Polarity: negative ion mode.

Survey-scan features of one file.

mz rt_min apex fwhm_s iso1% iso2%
117.932 5.73 1.7e1 11 - -
501.303 5.73 9.1e0 5 - -
663.267 5.74 3.6e1 5 - -
162.986 5.74 1.1e1 6 - -
218.871 5.74 9.1e0 6 - -
223.065 5.75 5.6e1 5 - -
115.921 5.75 2.6e1 14 - -
367.106 5.76 6.9e1 6 - -
693.100 5.76 3.5e1 4 - -
708.116 5.76 2.3e1 3 - -
639.148 5.76 1.2e1 3 - -
223.063 5.77 6.2e1 6 - -
787.255 5.77 1.8e1 6 - -
593.393 5.77 1.3e1 3 - -
677.137 5.78 3.0e1 10 - -
839.302 5.78 2.8e1 5 57 -
462.093 5.78 2.5e1 4 - -
717.086 5.78 2.0e1 5 - -
779.302 5.78 3.7e1 6 - -
777.290 5.78 2.4e1 5 - -
146.944 5.78 1.9e1 4 - -
861.223 5.78 1.7e1 7 - -
190.926 5.79 1.1e1 4 - -
103.924 5.80 2.0e1 5 - -
613.158 5.80 1.6e1 4 - -
100.935 5.81 1.6e1 14 - -
577.312 5.81 1.0e1 3 - -
173.872 5.82 1.6e1 11 - -
537.325 5.83 9.1e0 5 - -
102.951 5.83 3.1e1 16 - -
178.981 5.84 1.1e1 5 - -
757.225 5.85 9.1e0 4 - -
577.322 5.86 1.5e1 7 - -
117.928 5.86 1.2e1 3 - -
101.947 5.86 8.1e0 4 - -
523.348 5.87 3.6e1 7 - -
451.219 5.88 4.1e1 5 - -
546.097 5.88 3.8e1 5 30 -
572.240 5.89 1.7e1 8 - -
172.863 5.89 7.1e0 7 - -
162.990 5.90 1.5e1 5 - -
173.871 5.90 1.2e1 4 - -
146.939 5.90 1.2e1 6 - -
112.988 5.90 1.0e1 3 - -
103.919 5.92 1.3e1 7 - -
621.348 5.92 1.2e1 5 - -
825.314 5.92 1.0e1 3 - -
137.011 5.94 5.3e1 129 - -
183.018 5.94 1.6e1 5 - -
101.945 5.94 1.1e1 6 - -
836.336 5.94 1.6e1 7 - -
661.263 5.94 1.3e1 4 - -
787.234 5.94 9.1e0 3 - -
853.327 5.95 1.1e1 4 - -
959.271 5.98 4.0e1 7 47 -
179.886 6.00 2.3e1 3 - -
702.972 6.00 1.3e1 3 - -
546.078 6.01 6.9e1 6 - -
475.087 6.01 6.7e1 5 - -
1487.236 6.01 6.6e1 4 110 -
428.109 6.01 5.6e1 8 - -
691.958 6.01 4.6e1 6 - -
444.103 6.01 4.2e1 3 - -
957.220 6.01 4.2e1 4 - -
1061.127 6.01 3.9e1 4 - -
574.060 6.01 3.7e1 4 - -
344.902 6.01 2.6e1 7 - -
627.001 6.01 2.6e1 4 - -
592.026 6.01 2.0e1 4 - -
600.992 6.01 1.8e1 4 - -
284.889 6.01 1.6e1 5 - -
877.268 6.01 9.1e0 3 - -
991.189 6.02 7.3e1 5 - -
481.121 6.02 6.9e1 4 - -
248.852 6.02 6.9e1 4 - -
474.096 6.02 6.2e1 5 - -
475.389 6.02 5.3e1 4 - -
226.883 6.02 4.0e1 4 - -
874.269 6.02 3.2e1 4 84 -
481.415 6.02 3.2e1 4 - -
1063.064 6.02 2.5e1 5 - -
1048.155 6.02 1.8e1 5 - -
600.014 6.02 1.6e1 4 - -
445.112 6.02 1.2e1 4 - -
969.224 6.03 7.2e1 6 - -
478.564 6.03 6.2e1 4 - -
571.040 6.03 5.9e1 7 60 97
560.071 6.03 3.1e1 3 - -
627.997 6.03 2.8e1 3 - -
1501.276 6.03 2.6e1 4 - -
1045.106 6.03 1.8e1 4 - -
429.106 6.03 1.7e1 3 - -
186.866 6.03 1.1e1 4 - -
518.090 6.04 5.8e1 6 - -
152.897 6.04 4.7e1 6 - -
371.114 6.04 3.3e1 4 - -
480.964 6.04 3.2e1 4 - -
1077.061 6.04 3.0e1 4 - -
341.107 6.04 2.8e1 5 - -
579.026 6.04 2.2e1 4 - -
1106.103 6.04 2.0e1 5 - -
719.964 6.04 1.3e1 4 - -
532.039 6.05 6.7e1 7 - -
474.955 6.05 2.1e1 4 - -
677.969 6.05 1.1e1 6 - -
532.031 6.05 5.9e1 4 - -
534.039 6.05 4.3e1 4 - -
530.030 6.05 2.9e1 3 - -
1017.168 6.05 2.9e1 3 - -
720.940 6.05 1.9e1 3 - -
476.336 6.06 3.1e1 5 - -
765.408 6.06 1.4e1 4 - -
563.032 6.06 1.3e1 4 - -
481.114 6.07 5.2e1 3 - -
592.177 6.07 2.7e1 7 - -
480.576 6.07 2.6e1 4 - -
675.953 6.07 1.0e1 3 - -
591.025 6.08 7.2e1 6 - -
115.924 6.08 3.2e1 9 - -
100.935 6.08 2.1e1 7 - -
805.313 6.08 1.5e1 7 - -
629.987 6.08 1.4e1 3 - -
809.371 6.08 1.0e1 4 - -
430.124 6.09 4.5e1 7 - -
594.022 6.09 1.7e1 7 - -
587.043 6.10 1.7e1 7 - -
625.006 6.10 1.0e1 3 - -
677.137 6.11 2.0e1 8 - -
161.049 6.11 1.4e1 3 - -
619.312 6.11 2.0e1 8 - -
563.337 6.11 1.9e1 4 - -
363.079 6.11 1.2e1 5 - -
765.388 6.13 2.5e1 3 - -
102.952 6.13 2.4e1 4 - -
134.990 6.13 1.4e1 9 - -
117.931 6.14 1.8e1 15 - -
103.924 6.14 1.5e1 14 - -
429.190 6.15 1.2e1 2 - -
225.118 6.15 1.1e1 5 - -
144.922 6.15 9.1e0 6 - -
162.982 6.16 1.1e1 6 - -
173.877 6.16 1.1e1 2 - -
146.937 6.17 1.6e1 5 - -
521.329 6.18 3.1e1 9 - -
690.092 6.18 1.8e1 4 - -
790.260 6.18 1.4e1 5 - -
187.856 6.18 8.1e0 7 - -
115.922 6.19 3.0e1 21 - -
491.158 6.19 1.1e1 7 - -
663.310 6.19 8.9e0 5 - -
162.986 6.20 1.3e1 5 - -
112.987 6.20 8.1e0 4 - -
206.974 6.21 2.2e1 9 - -
218.872 6.22 1.7e1 3 - -
344.856 6.22 8.1e0 4 - -
218.876 6.23 1.3e1 6 - -
223.059 6.23 1.0e1 7 - -
118.996 6.24 9.1e0 5 - -
479.118 6.25 9.1e0 3 - -
822.301 6.26 7.1e0 5 - -
617.276 6.28 8.1e0 4 - -
162.987 6.29 2.0e1 10 - -
100.933 6.29 1.7e1 10 - -
190.929 6.32 1.4e1 8 - -
730.045 6.32 9.1e0 2 - -
937.297 6.32 7.1e0 4 - -
667.383 6.33 1.2e1 4 - -
101.945 6.33 1.0e1 6 - -
117.934 6.34 9.7e0 4 - -
493.111 6.35 2.2e1 4 - -
133.016 6.35 8.9e0 4 - -
621.348 6.36 8.1e0 6 - -
187.855 6.36 7.6e0 6 - -
641.109 6.37 3.6e1 6 - -
439.035 6.37 2.3e1 5 - -
223.098 6.37 2.2e1 7 - -
101.022 6.37 8.4e0 3 - -
179.109 6.38 4.4e1 6 - -
595.112 6.38 2.1e1 6 - -
103.923 6.38 1.7e1 5 - -
102.951 6.38 3.5e1 37 - -
641.119 6.38 3.4e1 5 - -
206.981 6.38 2.2e1 3 - -
612.112 6.38 1.8e1 6 - -
173.877 6.38 1.6e1 9 - -
575.133 6.38 7.1e0 4 - -
135.120 6.39 1.0e1 6 - -
640.105 6.40 3.7e1 3 - -
134.993 6.41 1.4e1 6 - -
112.990 6.43 9.1e0 16 - -
619.311 6.43 7.4e0 5 - -
125.876 6.43 7.1e0 6 - -
605.352 6.44 3.3e1 5 - -
624.196 6.47 1.5e1 4 - -
115.925 6.48 3.4e1 19 - -
117.931 6.48 1.9e1 9 - -
178.982 6.48 1.3e1 6 - -
134.987 6.48 1.2e1 3 - -
125.934 6.48 7.1e0 5 - -
183.018 6.49 1.1e1 4 - -
447.179 6.49 1.0e1 6 - -
519.318 6.49 1.8e1 4 - -
218.870 6.49 1.0e1 3 - -
173.871 6.50 1.5e1 7 - -
476.115 6.51 2.1e1 5 - -
174.881 6.53 1.5e1 4 - -
162.984 6.53 1.3e1 7 - -
144.928 6.53 1.3e1 4 - -
134.992 6.53 1.2e1 10 - -
606.358 6.55 9.1e0 4 - -
137.012 6.55 4.3e1 22 - -
218.873 6.55 1.5e1 7 - -
114.937 6.55 9.1e0 5 - -
753.389 6.55 7.9e0 5 - -
206.976 6.56 2.6e1 17 - -
173.876 6.57 1.2e1 4 - -
624.205 6.58 1.1e1 4 - -
743.296 6.58 9.1e0 7 - -
146.944 6.60 1.9e1 9 - -
144.925 6.60 1.5e1 7 - -
190.932 6.61 1.4e1 4 - -
101.941 6.61 1.4e1 5 - -
607.168 6.62 3.3e1 4 - -
607.156 6.63 1.9e1 5 - -
178.981 6.65 1.5e1 10 - -
190.875 6.65 7.4e0 3 - -
145.930 6.66 2.0e1 13 - -
545.329 6.66 9.1e0 6 - -
125.934 6.66 7.1e0 9 - -
146.939 6.67 1.8e1 5 - -
563.342 6.67 9.1e0 4 - -
174.878 6.69 1.1e1 4 - -
506.123 6.71 7.7e1 4 34 -
444.145 6.71 4.0e1 5 - -
103.923 6.71 2.1e1 16 - -
162.987 6.71 1.3e1 5 - -
534.066 6.72 3.5e1 4 - -
218.872 6.72 1.0e1 4 - -
190.930 6.73 1.4e1 6 - -
217.864 6.73 9.3e0 6 - -
100.935 6.74 2.2e1 14 - -
535.081 6.75 2.1e1 3 - -
206.980 6.79 2.1e1 4 - -
174.878 6.79 1.7e1 7 - -
117.928 6.79 1.5e1 4 - -
112.988 6.79 1.0e1 10 - -
507.106 6.80 1.2e1 4 - -
751.401 6.81 1.1e1 4 - -
492.101 6.83 1.8e1 5 - -
127.876 6.83 7.1e0 6 - -
162.987 6.84 1.7e1 6 - -
190.927 6.85 1.4e1 7 - -
218.876 6.85 1.3e1 5 - -
146.940 6.86 2.1e1 4 - -
173.875 6.86 1.8e1 2 - -
104.931 6.86 7.1e0 4 - -
479.251 6.87 5.6e1 11 - -
445.139 6.87 2.9e1 8 - -
125.879 6.87 7.5e0 3 - -
446.137 6.88 2.1e1 6 - -
665.323 6.88 9.1e0 5 - -
206.976 6.88 2.4e1 7 - -
144.926 6.90 1.4e1 5 - -
217.861 6.90 7.1e0 4 - -
100.936 6.91 2.3e1 10 - -
405.087 6.91 1.4e1 5 - -
490.088 6.92 3.0e1 6 - -
114.939 6.92 1.4e1 5 - -
145.935 6.93 1.8e1 15 - -
143.109 6.93 1.3e1 3 - -
134.992 6.93 1.2e1 8 - -
125.934 6.93 1.1e1 3 - -
114.933 6.93 8.8e0 6 - -
183.020 6.96 1.5e1 6 - -
101.942 6.96 1.4e1 3 - -
352.854 6.99 1.1e1 3 - -
437.247 7.00 9.1e0 4 - -
137.011 7.01 4.0e1 33 - -
125.936 7.02 8.1e0 4 - -
100.933 7.03 2.2e1 6 - -
117.931 7.04 2.5e1 8 - -
173.873 7.04 1.5e1 7 - -
146.940 7.05 2.2e1 5 - -
114.932 7.05 1.2e1 4 - -
144.925 7.06 1.7e1 6 - -
178.982 7.08 1.1e1 5 - -
173.877 7.09 1.4e1 3 - -
190.929 7.10 1.5e1 7 - -
469.798 7.10 1.1e1 4 - -
206.974 7.12 3.2e1 17 - -
118.935 7.12 1.3e1 4 - -
100.937 7.14 2.7e1 5 - -
118.993 7.14 9.5e0 4 - -
677.146 7.14 8.1e0 6 - -
187.860 7.14 7.8e0 3 - -
174.883 7.15 1.8e1 6 - -
162.984 7.15 1.3e1 8 - -
114.940 7.15 1.3e1 10 - -
112.989 7.15 1.0e1 10 - -
677.134 7.16 9.1e0 4 - -
135.902 7.17 9.6e0 5 - -
134.900 7.17 7.6e0 6 - -
172.868 7.18 1.2e1 6 - -
127.873 7.18 7.1e0 4 - -
173.876 7.20 1.9e1 13 - -
187.853 7.21 8.1e0 6 - -
117.929 7.24 1.9e1 6 - -
178.981 7.25 1.5e1 4 - -
174.875 7.26 1.6e1 3 - -
114.941 7.26 1.1e1 6 - -
262.854 7.26 7.1e0 5 - -
112.991 7.26 9.1e0 4 - -
352.864 7.28 1.1e1 6 - -
183.018 7.29 1.6e1 7 - -
125.933 7.29 1.3e1 3 - -
125.875 7.29 7.6e0 6 - -
103.925 7.30 1.6e1 4 - -
118.939 7.32 1.0e1 4 - -
146.941 7.34 2.1e1 13 - -
102.952 7.35 3.3e1 23 - -
476.099 7.35 3.1e1 5 - -
145.934 7.35 2.3e1 25 - -
134.987 7.35 1.3e1 10 - -
174.876 7.35 1.3e1 4 - -
206.975 7.36 2.0e1 4 - -
101.940 7.36 1.5e1 6 - -
118.998 7.39 1.0e1 9 - -
183.011 7.40 8.1e0 4 - -
112.989 7.42 1.2e1 6 - -
190.932 7.43 1.7e1 5 - -
137.011 7.45 4.0e1 16 - -
117.931 7.45 2.3e1 14 - -
135.902 7.45 9.1e0 4 - -
183.016 7.47 1.5e1 9 - -
146.938 7.49 2.0e1 8 - -
134.990 7.49 1.5e1 5 - -
235.929 7.49 9.3e0 3 - -
103.925 7.52 2.0e1 8 - -
172.862 7.52 9.2e0 3 - -
143.112 7.52 8.0e0 10 - -
262.865 7.53 1.4e1 5 - -
178.983 7.53 1.2e1 5 - -
112.990 7.53 1.0e1 3 - -
173.873 7.53 1.7e1 5 - -
145.931 7.54 2.2e1 7 - -
101.946 7.54 1.3e1 5 - -
549.079 7.54 1.2e1 3 - -
134.994 7.56 1.4e1 4 - -
235.932 7.57 1.0e1 4 - -
134.988 7.57 9.1e0 5 - -
206.974 7.60 2.4e1 4 - -
262.859 7.60 1.3e1 3 - -
145.935 7.62 1.7e1 6 - -
577.092 7.62 1.3e1 5 - -
190.926 7.62 9.1e0 7 - -
117.932 7.63 2.1e1 21 - -
127.877 7.63 7.4e0 3 - -
135.901 7.63 7.1e0 7 - -
146.942 7.64 2.0e1 4 - -
118.996 7.64 1.0e1 7 - -
101.941 7.65 1.2e1 3 - -
171.876 7.65 7.1e0 4 - -
145.930 7.67 2.1e1 6 - -
173.871 7.67 1.6e1 9 - -
112.990 7.67 1.1e1 4 - -
190.934 7.70 1.5e1 5 - -
218.872 7.72 1.7e1 5 - -
125.932 7.73 1.4e1 16 - -
577.062 7.73 9.1e0 5 - -
144.928 7.75 3.0e1 15 - -
134.991 7.75 1.4e1 16 - -
162.988 7.75 1.7e1 2 - -
114.935 7.76 1.9e1 6 - -
172.872 7.76 1.1e1 3 - -
190.931 7.77 1.7e1 12 - -
206.975 7.79 3.2e1 19 - -
178.986 7.79 1.3e1 4 - -
563.092 7.80 1.7e1 4 - -
183.018 7.80 1.5e1 10 - -
187.858 7.80 1.1e1 6 - -
262.862 7.82 1.6e1 6 - -
101.934 7.82 1.1e1 3 - -
235.925 7.82 1.0e1 4 - -
173.878 7.83 1.7e1 2 - -
145.931 7.84 2.2e1 5 - -
178.981 7.84 1.7e1 4 - -
125.878 7.84 9.1e0 5 - -
125.933 7.85 1.3e1 6 - -
162.938 7.86 8.1e0 5 - -
562.105 7.86 3.0e1 4 - -
117.930 7.86 2.5e1 6 - -
134.898 7.86 1.0e1 3 - -
174.882 7.87 2.1e1 9 - -
562.114 7.89 3.3e1 5 - -
183.014 7.89 1.1e1 4 - -
172.870 7.89 8.1e0 4 - -
114.937 7.90 1.6e1 5 - -
469.791 7.90 8.1e0 4 - -
134.988 7.91 1.1e1 4 - -
102.952 7.92 4.1e1 43 - -
